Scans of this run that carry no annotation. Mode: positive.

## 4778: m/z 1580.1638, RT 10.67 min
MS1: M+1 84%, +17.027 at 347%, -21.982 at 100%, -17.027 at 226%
125.000 [43]
184.073 [1000]
185.077 [38]
627.535 [36]
671.558 [21]
786.603 [42]

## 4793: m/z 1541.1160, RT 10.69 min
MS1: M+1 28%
119.086 [96]
341.305 [401]
342.308 [468]
343.311 [284]
344.315 [98]
627.536 [266]
628.538 [785]
629.541 [1000]
630.545 [762]
631.547 [318]

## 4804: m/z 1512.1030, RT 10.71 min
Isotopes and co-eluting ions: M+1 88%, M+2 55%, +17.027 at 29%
109.102 [61]
121.101 [34]
123.117 [35]
135.117 [34]
203.179 [42]
214.931 [45]
265.253 [52]
341.305 [306]
603.535 [1000]
627.535 [772]

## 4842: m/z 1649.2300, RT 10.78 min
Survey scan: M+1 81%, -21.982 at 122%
125.000 [45]
184.074 [1000]
185.077 [51]
812.616 [21]
813.620 [21]
836.615 [21]
837.618 [23]

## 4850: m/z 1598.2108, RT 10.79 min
125.000 [42]
184.073 [1000]
786.602 [46]
812.618 [52]

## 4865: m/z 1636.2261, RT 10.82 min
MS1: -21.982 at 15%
125.000 [46]
184.073 [1000]
812.616 [42]
824.616 [38]

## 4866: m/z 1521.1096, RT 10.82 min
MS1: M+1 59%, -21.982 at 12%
184.073 [457]
341.306 [131]
385.274 [738]
386.278 [262]
389.305 [124]
392.291 [228]
603.535 [1000]
604.539 [784]
627.535 [179]
628.542 [149]

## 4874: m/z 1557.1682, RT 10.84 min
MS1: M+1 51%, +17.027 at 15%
125.000 [44]
184.073 [1000]
185.077 [61]
812.618 [43]
813.621 [44]

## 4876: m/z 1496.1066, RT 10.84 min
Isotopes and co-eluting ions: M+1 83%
109.101 [46]
121.101 [40]
123.117 [40]
184.073 [42]
266.284 [45]
279.270 [41]
364.261 [139]
389.305 [476]
603.535 [1000]
611.539 [40]

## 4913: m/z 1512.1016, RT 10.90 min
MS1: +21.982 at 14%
109.101 [60]
119.086 [28]
123.117 [40]
133.102 [31]
184.074 [44]
203.180 [34]
267.270 [33]
341.305 [315]
603.535 [1000]
627.535 [741]

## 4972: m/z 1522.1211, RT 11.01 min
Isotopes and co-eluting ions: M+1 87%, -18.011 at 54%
109.102 [40]
121.101 [34]
184.074 [56]
214.822 [36]
294.314 [41]
341.306 [58]
361.274 [264]
392.293 [119]
628.535 [43]
629.550 [1000]

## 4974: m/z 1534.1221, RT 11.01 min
119.086 [86]
133.101 [62]
184.073 [177]
203.180 [94]
294.316 [65]
330.278 [47]
355.320 [399]
361.274 [361]
392.291 [161]
641.550 [1000]

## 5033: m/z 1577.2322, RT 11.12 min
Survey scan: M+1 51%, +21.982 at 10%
125.000 [42]
184.073 [1000]
185.077 [54]
788.616 [52]
789.620 [45]

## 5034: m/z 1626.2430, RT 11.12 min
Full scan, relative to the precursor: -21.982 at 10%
125.000 [44]
184.073 [1000]
788.617 [44]
838.632 [47]

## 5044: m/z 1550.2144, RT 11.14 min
125.000 [31]
184.074 [1000]
762.601 [60]
788.618 [49]

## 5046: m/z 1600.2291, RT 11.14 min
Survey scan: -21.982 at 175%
125.000 [43]
184.074 [1000]
198.089 [21]
762.601 [36]
838.632 [42]

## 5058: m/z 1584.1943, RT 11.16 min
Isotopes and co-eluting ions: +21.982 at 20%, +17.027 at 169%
125.000 [42]
184.073 [1000]
788.616 [82]

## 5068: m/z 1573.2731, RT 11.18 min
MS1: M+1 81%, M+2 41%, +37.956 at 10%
125.000 [42]
146.982 [23]
184.073 [1000]
788.617 [34]

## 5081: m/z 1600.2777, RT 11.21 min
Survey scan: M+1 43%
125.000 [50]
184.073 [1000]
185.077 [49]

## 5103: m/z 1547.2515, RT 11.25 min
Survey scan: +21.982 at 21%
125.000 [46]
184.074 [1000]
185.077 [31]
788.617 [33]

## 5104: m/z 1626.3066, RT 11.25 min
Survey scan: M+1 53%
125.000 [51]
184.074 [1000]
185.077 [51]
815.637 [21]

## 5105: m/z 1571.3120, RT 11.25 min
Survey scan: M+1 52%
125.000 [43]
184.074 [1000]
185.077 [58]

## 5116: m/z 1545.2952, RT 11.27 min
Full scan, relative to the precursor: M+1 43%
125.000 [47]
184.073 [1000]
185.077 [57]

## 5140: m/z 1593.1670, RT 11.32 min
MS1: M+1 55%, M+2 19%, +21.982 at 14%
119.085 [55]
133.101 [47]
184.073 [241]
203.180 [91]
302.207 [70]
330.279 [45]
369.337 [550]
370.341 [149]
655.566 [1000]
656.569 [766]

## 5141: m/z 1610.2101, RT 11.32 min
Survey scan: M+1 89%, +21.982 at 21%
125.000 [47]
184.073 [1000]
814.634 [75]

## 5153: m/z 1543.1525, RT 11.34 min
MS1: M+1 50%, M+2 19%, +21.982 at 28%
109.102 [86]
119.086 [53]
184.073 [183]
203.179 [54]
369.337 [354]
370.339 [163]
605.551 [1000]
606.555 [709]
655.567 [856]
656.570 [807]

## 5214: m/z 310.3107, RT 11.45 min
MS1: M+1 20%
217.016 [5]
310.310 [1000]

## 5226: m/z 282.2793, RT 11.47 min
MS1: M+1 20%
282.278 [1000]

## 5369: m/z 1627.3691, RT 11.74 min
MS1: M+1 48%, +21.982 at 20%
125.000 [49]
184.074 [1000]
185.077 [53]

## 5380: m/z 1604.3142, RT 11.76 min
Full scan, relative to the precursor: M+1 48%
125.000 [46]
184.073 [1000]
185.077 [59]
790.629 [23]

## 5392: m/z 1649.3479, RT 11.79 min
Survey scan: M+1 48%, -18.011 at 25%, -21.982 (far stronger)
146.982 [150]
184.074 [59]
198.089 [47]
612.611 [45]
652.600 [1000]
653.604 [614]
776.593 [823]
777.596 [545]
835.666 [442]
836.670 [362]

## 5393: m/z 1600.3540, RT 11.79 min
125.000 [42]
184.073 [1000]

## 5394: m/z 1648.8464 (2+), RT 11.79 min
612.609 [24]
652.600 [981]
653.604 [197]
776.593 [905]
777.597 [181]
835.666 [1000]
836.670 [237]

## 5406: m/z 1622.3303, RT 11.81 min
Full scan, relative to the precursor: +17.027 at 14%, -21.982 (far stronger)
146.982 [196]
184.073 [231]
198.089 [63]
612.609 [37]
626.585 [891]
652.600 [1000]
750.577 [914]
776.593 [904]
809.650 [580]
835.666 [587]

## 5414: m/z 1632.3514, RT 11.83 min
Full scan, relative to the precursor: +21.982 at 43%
125.000 [52]
184.073 [1000]
185.077 [110]
186.078 [38]

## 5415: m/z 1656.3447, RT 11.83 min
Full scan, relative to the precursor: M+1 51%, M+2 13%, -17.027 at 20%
125.000 [50]
184.073 [1000]
185.077 [54]

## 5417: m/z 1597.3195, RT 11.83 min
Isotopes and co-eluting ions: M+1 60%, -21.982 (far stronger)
146.982 [187]
184.073 [477]
198.088 [49]
214.776 [58]
626.585 [1000]
627.588 [656]
750.577 [917]
751.581 [664]
809.651 [539]
810.655 [454]

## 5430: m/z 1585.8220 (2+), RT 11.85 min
626.585 [835]
750.576 [843]
751.581 [273]
809.651 [1000]
810.654 [347]
933.631 [265]
1191.994 [483]
1192.486 [719]
1192.975 [299]
1585.800 [786]

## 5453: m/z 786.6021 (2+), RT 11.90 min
86.097 [62]
125.000 [40]
184.074 [1000]
217.786 [26]
217.810 [30]

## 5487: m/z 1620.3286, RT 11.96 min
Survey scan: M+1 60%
184.073 [688]
626.585 [959]
627.590 [559]
652.601 [554]
750.577 [1000]
751.582 [590]
776.593 [522]
777.597 [381]
809.651 [507]
810.656 [407]

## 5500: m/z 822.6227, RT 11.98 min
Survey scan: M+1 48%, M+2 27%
164.008 [51]
184.073 [204]
214.874 [50]
214.896 [198]
214.919 [93]
226.802 [38]
302.207 [63]
481.530 [32]
681.569 [36]
822.622 [1000]

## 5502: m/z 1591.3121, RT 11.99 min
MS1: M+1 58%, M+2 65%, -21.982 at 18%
184.073 [47]
806.648 [1000]
807.651 [908]

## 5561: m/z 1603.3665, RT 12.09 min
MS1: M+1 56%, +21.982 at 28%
125.000 [45]
184.073 [1000]
185.077 [50]

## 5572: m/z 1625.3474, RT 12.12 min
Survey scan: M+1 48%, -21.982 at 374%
146.982 [181]
184.074 [31]
198.089 [47]
600.607 [36]
640.601 [1000]
641.604 [628]
764.593 [930]
765.596 [656]
823.667 [575]
824.670 [462]

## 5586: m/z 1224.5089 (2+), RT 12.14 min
184.074 [44]
640.601 [1000]
641.604 [325]
642.603 [28]
764.592 [918]
765.595 [325]
766.595 [37]
823.666 [819]
824.670 [306]
825.665 [28]

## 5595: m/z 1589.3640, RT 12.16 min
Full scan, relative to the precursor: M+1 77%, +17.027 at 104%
125.000 [47]
184.073 [1000]
185.077 [56]
214.777 [26]
640.603 [22]

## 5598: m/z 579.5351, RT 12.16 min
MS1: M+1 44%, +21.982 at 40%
57.071 [742]
71.086 [727]
81.070 [391]
83.086 [297]
85.102 [492]
95.086 [587]
97.102 [249]
109.102 [313]
123.117 [180]
579.532 [1000]

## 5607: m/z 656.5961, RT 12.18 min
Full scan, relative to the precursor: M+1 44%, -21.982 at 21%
57.071 [5]
60.998 [12]
71.086 [9]
145.101 [5]
192.984 [6]
302.212 [8]
439.380 [13]
539.021 [6]
656.595 [1000]

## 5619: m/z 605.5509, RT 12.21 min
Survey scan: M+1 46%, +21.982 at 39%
57.071 [509]
67.055 [317]
69.070 [353]
71.086 [431]
81.070 [451]
83.086 [388]
95.086 [613]
97.102 [372]
109.101 [365]
605.548 [1000]

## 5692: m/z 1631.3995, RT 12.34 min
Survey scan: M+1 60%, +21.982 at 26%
125.000 [51]
184.074 [1000]
185.077 [49]

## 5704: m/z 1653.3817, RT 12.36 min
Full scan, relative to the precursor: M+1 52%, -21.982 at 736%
146.982 [173]
198.089 [46]
614.624 [40]
654.616 [1000]
655.619 [633]
656.622 [38]
778.608 [891]
779.612 [613]
837.682 [565]
838.685 [437]

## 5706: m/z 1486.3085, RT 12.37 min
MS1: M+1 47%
146.982 [251]
614.623 [29]
615.626 [25]
654.616 [1000]
655.619 [772]
778.608 [953]
779.612 [875]
837.682 [409]
838.685 [459]

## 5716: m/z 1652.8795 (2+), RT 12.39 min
614.624 [22]
654.616 [985]
655.619 [221]
778.608 [904]
779.611 [197]
837.682 [1000]
838.685 [260]

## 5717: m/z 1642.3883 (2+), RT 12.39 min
654.616 [650]
655.619 [320]
778.608 [669]
779.611 [368]
837.682 [755]
838.685 [453]
1234.524 [833]
1235.025 [761]
1235.525 [291]
1642.364 [1000]

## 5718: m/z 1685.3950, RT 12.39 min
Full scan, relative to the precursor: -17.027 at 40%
125.000 [43]
184.073 [1000]
378.988 [22]
438.061 [30]
870.694 [46]

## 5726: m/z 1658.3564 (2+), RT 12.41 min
378.988 [558]
438.061 [1000]
815.698 [287]
993.612 [391]
1051.679 [383]
1052.683 [427]
1658.341 [382]
1684.309 [512]
1685.313 [643]
1686.310 [316]

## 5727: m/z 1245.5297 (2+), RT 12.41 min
264.269 [134]
265.273 [35]
654.616 [1000]
655.619 [323]
778.608 [967]
779.612 [308]
780.616 [32]
837.682 [785]
838.685 [284]
839.684 [31]

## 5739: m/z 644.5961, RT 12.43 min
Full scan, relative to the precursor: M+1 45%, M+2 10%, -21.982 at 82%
302.161 [7]
644.596 [1000]

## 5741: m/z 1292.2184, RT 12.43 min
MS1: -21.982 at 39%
644.596 [600]
670.611 [1000]

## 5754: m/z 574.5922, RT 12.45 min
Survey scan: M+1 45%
56.050 [72]
67.055 [24]
81.070 [32]
95.086 [47]
109.101 [29]
214.938 [24]
252.268 [1000]
340.357 [24]
574.591 [42]

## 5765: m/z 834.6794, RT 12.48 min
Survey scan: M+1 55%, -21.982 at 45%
60.998 [9]
184.073 [50]
799.712 [5]
813.872 [5]
834.680 [1000]

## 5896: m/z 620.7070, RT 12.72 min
250.253 [37]
251.256 [61]
252.265 [37]
253.271 [39]
264.269 [248]
265.272 [372]
266.275 [144]
282.279 [35]
283.283 [59]
620.708 [1000]

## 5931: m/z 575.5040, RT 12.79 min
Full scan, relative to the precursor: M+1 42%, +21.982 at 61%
57.071 [465]
67.055 [563]
69.070 [391]
71.086 [385]
81.070 [805]
83.086 [387]
85.102 [304]
95.086 [811]
109.101 [473]
575.502 [1000]

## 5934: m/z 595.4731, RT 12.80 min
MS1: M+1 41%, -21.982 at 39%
67.055 [676]
79.055 [696]
81.070 [800]
93.070 [1000]
95.086 [790]
107.086 [521]
109.102 [365]
121.101 [739]
135.117 [403]
595.470 [793]

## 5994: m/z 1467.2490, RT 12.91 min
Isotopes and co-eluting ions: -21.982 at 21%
672.627 [688]
817.611 [1000]

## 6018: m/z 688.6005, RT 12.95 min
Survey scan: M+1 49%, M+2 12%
60.998 [1000]
89.060 [391]
135.959 [309]
197.083 [561]
244.222 [351]
302.164 [691]
343.820 [387]
688.610 [580]

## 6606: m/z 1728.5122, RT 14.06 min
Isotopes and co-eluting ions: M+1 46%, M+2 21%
123.117 [116]
263.237 [144]
573.488 [257]
574.493 [127]
575.504 [1000]
576.507 [426]
599.504 [574]
600.507 [284]
601.519 [491]
602.522 [229]

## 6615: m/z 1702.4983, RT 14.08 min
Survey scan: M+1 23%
263.238 [117]
549.489 [306]
550.490 [114]
573.487 [269]
574.493 [117]
575.504 [1000]
576.508 [456]
599.504 [385]
600.509 [182]
601.519 [188]

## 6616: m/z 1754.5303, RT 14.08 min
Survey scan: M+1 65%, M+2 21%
121.102 [129]
123.117 [118]
135.117 [92]
263.238 [161]
575.504 [782]
576.507 [320]
599.505 [946]
600.508 [463]
601.520 [1000]
602.523 [510]

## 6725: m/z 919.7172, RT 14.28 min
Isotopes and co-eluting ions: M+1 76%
81.070 [642]
83.086 [534]
95.085 [1000]
502.591 [494]
681.590 [505]
822.805 [498]

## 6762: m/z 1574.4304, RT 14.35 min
149.045 [489]
167.056 [421]
221.084 [338]
225.043 [691]
239.095 [962]
285.010 [360]
299.062 [1000]
300.062 [233]
355.070 [581]
359.028 [606]

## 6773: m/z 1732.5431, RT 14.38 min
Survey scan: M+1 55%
121.102 [117]
135.117 [124]
263.237 [113]
575.504 [975]
576.508 [456]
577.520 [846]
578.523 [386]
601.520 [1000]
602.523 [476]
603.538 [118]

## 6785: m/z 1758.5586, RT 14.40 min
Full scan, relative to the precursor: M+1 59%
121.102 [102]
265.252 [99]
575.504 [319]
576.507 [144]
577.520 [282]
578.521 [118]
601.520 [1000]
602.523 [500]
603.535 [366]
604.539 [180]

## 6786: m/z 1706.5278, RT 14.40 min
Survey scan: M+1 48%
123.117 [82]
263.237 [87]
551.504 [231]
552.507 [87]
575.504 [1000]
576.508 [481]
577.520 [488]
578.524 [250]
601.520 [451]
602.523 [231]

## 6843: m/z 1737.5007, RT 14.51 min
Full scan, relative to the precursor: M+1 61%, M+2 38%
575.505 [53]
597.484 [81]
599.499 [53]
623.501 [80]
853.729 [58]
854.727 [58]
879.741 [1000]
880.744 [906]
905.756 [140]
906.761 [129]

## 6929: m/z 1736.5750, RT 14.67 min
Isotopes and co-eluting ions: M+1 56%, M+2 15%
121.101 [65]
123.117 [36]
135.117 [66]
239.237 [38]
247.242 [43]
265.253 [111]
577.519 [1000]
578.522 [484]
603.534 [604]
604.538 [314]

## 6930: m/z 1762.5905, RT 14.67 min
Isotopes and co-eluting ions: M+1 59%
121.102 [78]
135.117 [82]
265.253 [119]
339.290 [44]
575.505 [42]
577.520 [459]
578.524 [235]
603.535 [1000]
604.539 [472]
629.552 [61]

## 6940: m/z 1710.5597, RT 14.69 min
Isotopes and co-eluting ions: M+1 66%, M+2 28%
121.101 [51]
135.117 [53]
239.237 [62]
265.253 [86]
551.503 [210]
552.508 [92]
577.519 [1000]
578.523 [452]
603.535 [301]
604.538 [151]

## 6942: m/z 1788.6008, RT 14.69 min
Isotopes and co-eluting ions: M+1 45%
265.253 [135]
577.519 [364]
578.522 [146]
601.519 [270]
603.535 [1000]
604.538 [468]
605.548 [127]
629.550 [366]
630.553 [195]
631.567 [210]

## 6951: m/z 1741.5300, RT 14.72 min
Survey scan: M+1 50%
577.519 [90]
578.520 [57]
599.500 [123]
625.518 [92]
855.741 [76]
856.741 [58]
881.757 [1000]
882.760 [916]
907.773 [176]
908.778 [177]

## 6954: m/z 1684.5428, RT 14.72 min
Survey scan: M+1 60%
121.102 [40]
123.117 [53]
239.237 [83]
265.252 [71]
551.504 [583]
552.507 [275]
577.519 [1000]
578.523 [533]
603.536 [154]
604.539 [79]

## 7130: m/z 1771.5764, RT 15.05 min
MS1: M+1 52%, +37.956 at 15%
599.500 [58]
605.555 [62]
625.514 [47]
627.529 [91]
883.772 [600]
884.776 [504]
909.788 [1000]
910.790 [832]
935.805 [130]
936.806 [122]

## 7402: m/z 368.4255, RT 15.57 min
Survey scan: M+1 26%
60.081 [7]
368.425 [1000]

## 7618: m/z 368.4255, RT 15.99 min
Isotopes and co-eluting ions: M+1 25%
60.081 [8]
368.425 [1000]

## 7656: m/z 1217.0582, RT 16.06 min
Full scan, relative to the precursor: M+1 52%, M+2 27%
85.102 [270]
95.086 [297]
102.128 [344]
109.101 [281]
680.174 [187]
1217.046 [1000]

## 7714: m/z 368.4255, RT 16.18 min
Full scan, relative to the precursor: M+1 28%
60.081 [8]
368.425 [1000]

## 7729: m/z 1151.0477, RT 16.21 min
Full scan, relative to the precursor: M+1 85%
102.128 [1000]

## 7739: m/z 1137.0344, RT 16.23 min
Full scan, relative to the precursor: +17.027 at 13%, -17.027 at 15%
88.113 [1000]

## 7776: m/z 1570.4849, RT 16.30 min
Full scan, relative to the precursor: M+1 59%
109.102 [1000]
119.086 [363]
121.101 [695]
123.117 [540]
135.117 [513]
147.116 [310]
149.133 [747]
161.132 [298]
163.147 [314]
177.163 [261]

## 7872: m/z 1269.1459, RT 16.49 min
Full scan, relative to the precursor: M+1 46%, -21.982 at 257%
95.086 [21]
120.133 [11]
369.353 [13]
1218.209 [14]
1269.148 [1000]

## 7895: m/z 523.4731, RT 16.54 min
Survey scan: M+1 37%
57.071 [907]
69.071 [248]
71.086 [813]
81.071 [495]
83.086 [267]
85.102 [521]
95.086 [856]
97.102 [262]
109.102 [464]
523.471 [1000]

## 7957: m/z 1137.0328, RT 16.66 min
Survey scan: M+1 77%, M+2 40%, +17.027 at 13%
88.113 [1000]

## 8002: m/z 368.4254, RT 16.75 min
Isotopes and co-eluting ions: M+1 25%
60.081 [7]
368.425 [1000]

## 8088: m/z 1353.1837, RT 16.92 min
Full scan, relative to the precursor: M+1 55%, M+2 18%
102.128 [368]
109.101 [322]
239.095 [396]
299.061 [446]
302.162 [708]
355.069 [305]
359.027 [278]
595.317 [206]
708.645 [389]
1353.199 [1000]

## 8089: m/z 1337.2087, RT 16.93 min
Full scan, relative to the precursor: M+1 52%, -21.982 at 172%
95.086 [23]
116.223 [16]
150.321 [13]
189.169 [13]
1337.208 [1000]

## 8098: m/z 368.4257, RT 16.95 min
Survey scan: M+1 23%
215.296 [16]
368.425 [1000]

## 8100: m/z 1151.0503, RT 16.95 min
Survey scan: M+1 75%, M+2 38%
102.128 [1000]
302.161 [35]

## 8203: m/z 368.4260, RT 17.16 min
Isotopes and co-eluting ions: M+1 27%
60.082 [5]
368.426 [1000]

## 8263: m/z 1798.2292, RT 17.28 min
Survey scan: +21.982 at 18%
126.055 [310]
209.190 [281]
242.043 [74]
304.228 [1000]
334.239 [414]
352.248 [96]
432.216 [85]
450.227 [284]
560.433 [126]
886.618 [296]

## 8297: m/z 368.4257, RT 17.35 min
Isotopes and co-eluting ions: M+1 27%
60.082 [9]
368.425 [1000]

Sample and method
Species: Mus musculus
Mass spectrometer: Thermo Q Exactive HF-X Orbitrap
This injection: method: reversed phase C18 lipidomics, positive/negative switching; material: liver; strain: C57BL/6J; extract: water/methanol/MTBE liquid-liquid partition; genotype: wild type; chromatography: Reversed phase; Acquity BEH C18 (100 x 2.1mm, 1.7um)
Data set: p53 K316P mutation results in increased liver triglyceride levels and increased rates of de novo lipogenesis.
